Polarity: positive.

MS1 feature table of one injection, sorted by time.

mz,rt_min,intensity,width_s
374.298,7.17,7.5e1,5
235.174,7.17,5.8e1,5
171.104,7.17,2.3e1,6
346.263,7.18,6.1e1,4
679.444,7.18,6.0e1,6
1092.503,7.18,3.3e1,4
709.381,7.18,3.1e1,4
1091.508,7.18,2.8e1,2
719.386,7.18,2.2e1,4
374.292,7.19,7.5e1,7
598.323,7.19,3.6e1,2
135.120,7.19,3.1e1,3
133.101,7.19,3.0e1,5
239.178,7.19,2.7e1,3
1095.528,7.19,1.9e1,4
497.142,7.20,4.6e1,5
497.150,7.23,5.0e1,7
598.337,7.24,3.1e1,3
315.237,7.25,3.6e1,3
139.989,7.27,2.0e1,3
528.161,7.28,7.5e1,4
186.962,7.32,3.9e1,4
159.965,7.32,1.8e1,3
110.017,7.33,2.5e1,11
113.965,7.34,6.9e1,110
130.970,7.34,5.9e1,4
115.964,7.35,2.2e1,5
100.510,7.36,1.8e1,12
111.985,7.38,2.1e1,8
226.185,7.38,1.6e1,4
169.979,7.38,1.5e1,4
112.962,7.39,1.6e1,5
128.953,7.40,5.4e1,13
186.954,7.41,4.1e1,4
396.226,7.42,2.5e1,4
110.018,7.44,2.7e1,13
141.962,7.47,6.4e1,16
324.091,7.48,1.7e1,4
186.960,7.49,3.9e1,17
285.063,7.49,2.7e1,8
100.510,7.49,1.5e1,7
147.119,7.50,7.5e1,7
283.066,7.50,3.9e1,4
171.995,7.51,1.5e1,7
211.130,7.53,2.1e1,5
158.006,7.53,1.7e1,4
376.310,7.54,5.1e1,3
615.303,7.55,3.7e1,3
171.099,7.55,1.9e1,3
159.116,7.56,5.6e1,8
683.470,7.56,4.9e1,7
348.274,7.56,4.5e1,8
369.207,7.56,3.9e1,7
369.198,7.57,3.3e1,5
107.088,7.57,2.2e1,4
362.291,7.58,4.4e1,7
167.145,7.58,2.6e1,5
154.999,7.58,1.6e1,6
113.963,7.58,5.1e1,4
386.171,7.58,2.5e1,5
301.252,7.58,2.0e1,7
376.314,7.59,5.8e1,5
508.373,7.59,2.1e1,7
449.260,7.59,1.6e1,4
147.115,7.60,2.7e1,5
308.091,7.60,2.7e1,6
171.104,7.60,2.4e1,4
150.140,7.60,1.7e1,4
307.094,7.61,7.7e1,4
113.966,7.61,5.4e1,5
376.307,7.61,5.4e1,3
354.241,7.62,7.1e1,6
387.170,7.62,7.0e1,9
712.401,7.62,4.3e1,8
151.112,7.62,2.7e1,7
1100.563,7.62,2.4e1,5
686.462,7.62,1.6e1,6
177.128,7.63,6.5e1,8
507.371,7.63,6.1e1,5
259.205,7.63,2.8e1,7
1098.536,7.63,2.0e1,4
355.239,7.63,1.8e1,4
625.462,7.63,1.8e1,5
684.470,7.63,1.7e1,3
125.093,7.63,1.5e1,3
133.102,7.65,7.2e1,8
135.116,7.65,5.6e1,9
596.307,7.65,3.3e1,5
866.375,7.65,2.6e1,4
480.229,7.66,5.3e1,7
121.101,7.66,3.6e1,9
105.070,7.67,3.7e1,7
268.080,7.67,3.4e1,5
467.276,7.67,2.7e1,9
107.085,7.67,2.2e1,8
151.142,7.67,1.6e1,4
105.073,7.68,4.4e1,5
102.091,7.69,1.6e1,9
452.220,7.70,4.8e1,8
750.315,7.70,4.7e1,6
486.248,7.70,4.3e1,4
752.312,7.70,2.8e1,5
310.095,7.70,2.7e1,7
123.080,7.70,2.4e1,4
600.308,7.70,2.0e1,4
119.086,7.71,7.0e1,8
749.308,7.71,5.0e1,7
536.158,7.71,2.4e1,7
215.161,7.71,2.1e1,4
137.132,7.72,7.1e1,7
453.278,7.72,6.0e1,6
273.081,7.72,5.8e1,7
487.238,7.72,5.7e1,4
538.166,7.72,1.8e1,4
268.084,7.73,4.5e1,5
752.321,7.73,3.2e1,5
137.093,7.74,1.8e1,8
109.105,7.74,1.7e1,6
100.509,7.77,2.6e1,23
113.965,7.80,6.9e1,72
158.001,7.80,1.5e1,5
186.960,7.85,4.0e1,7
617.230,7.86,1.6e1,4
683.263,7.87,1.5e1,4
602.360,7.88,6.2e1,6
680.275,7.88,3.8e1,6
641.254,7.89,3.5e1,10
487.276,7.89,3.2e1,5
603.356,7.89,2.9e1,6
155.002,7.90,1.8e1,4
607.315,7.91,6.1e1,5
513.294,7.91,5.1e1,10
505.277,7.91,4.7e1,5
312.120,7.91,2.4e1,3
623.285,7.91,2.3e1,5
156.968,7.91,1.6e1,7
299.239,7.91,5.2e1,4
551.306,7.92,4.6e1,6
566.307,7.92,2.3e1,5
583.309,7.92,1.9e1,5
636.222,7.93,4.9e1,4
547.291,7.93,4.6e1,3
111.983,7.94,1.9e1,7
115.966,7.94,1.7e1,16
514.283,7.94,1.7e1,5
679.256,7.96,3.8e1,4
602.356,7.97,6.8e1,5
548.304,7.97,2.0e1,7
284.252,7.97,1.7e1,5
283.244,7.97,7.8e1,11
186.960,7.97,4.3e1,6
139.991,7.97,2.1e1,6
681.282,7.97,2.1e1,7
486.287,7.97,1.9e1,4
130.968,7.99,6.3e1,127
640.247,7.99,3.5e1,8
273.219,7.99,2.3e1,7
607.309,8.00,6.5e1,6
623.287,8.00,1.7e1,4
312.124,8.00,1.7e1,3
485.286,8.01,4.7e1,12
141.960,8.02,5.9e1,18
299.241,8.02,6.5e1,4
511.270,8.02,2.5e1,10
467.281,8.04,2.1e1,7
141.964,8.06,6.1e1,10
111.985,8.08,2.4e1,7
149.023,8.08,2.5e1,11
186.960,8.09,4.9e1,3
111.522,8.09,1.5e1,5
112.017,8.12,4.9e1,64
100.507,8.19,2.3e1,5
115.964,8.22,1.7e1,5
141.960,8.23,7.0e1,18
241.887,8.23,1.5e1,4
449.265,8.23,1.5e1,6
112.959,8.24,1.8e1,4
115.968,8.26,2.2e1,4
111.983,8.30,2.7e1,11
112.967,8.31,1.6e1,3
547.298,8.36,2.4e1,3
139.983,8.37,2.2e1,5
636.221,8.37,1.5e1,4
186.962,8.38,4.5e1,7
139.988,8.40,2.3e1,6
158.004,8.40,1.9e1,7
111.985,8.41,2.4e1,13
169.982,8.42,1.8e1,5
115.966,8.45,2.5e1,9
115.963,8.48,1.8e1,5
186.957,8.51,4.4e1,15
497.317,8.52,2.3e1,8
139.990,8.52,2.7e1,8
265.111,8.55,1.8e1,2
111.981,8.56,1.8e1,11
100.509,8.57,2.5e1,20
110.018,8.57,3.2e1,64
241.886,8.57,2.0e1,5
141.962,8.60,7.0e1,10
158.006,8.60,1.8e1,3
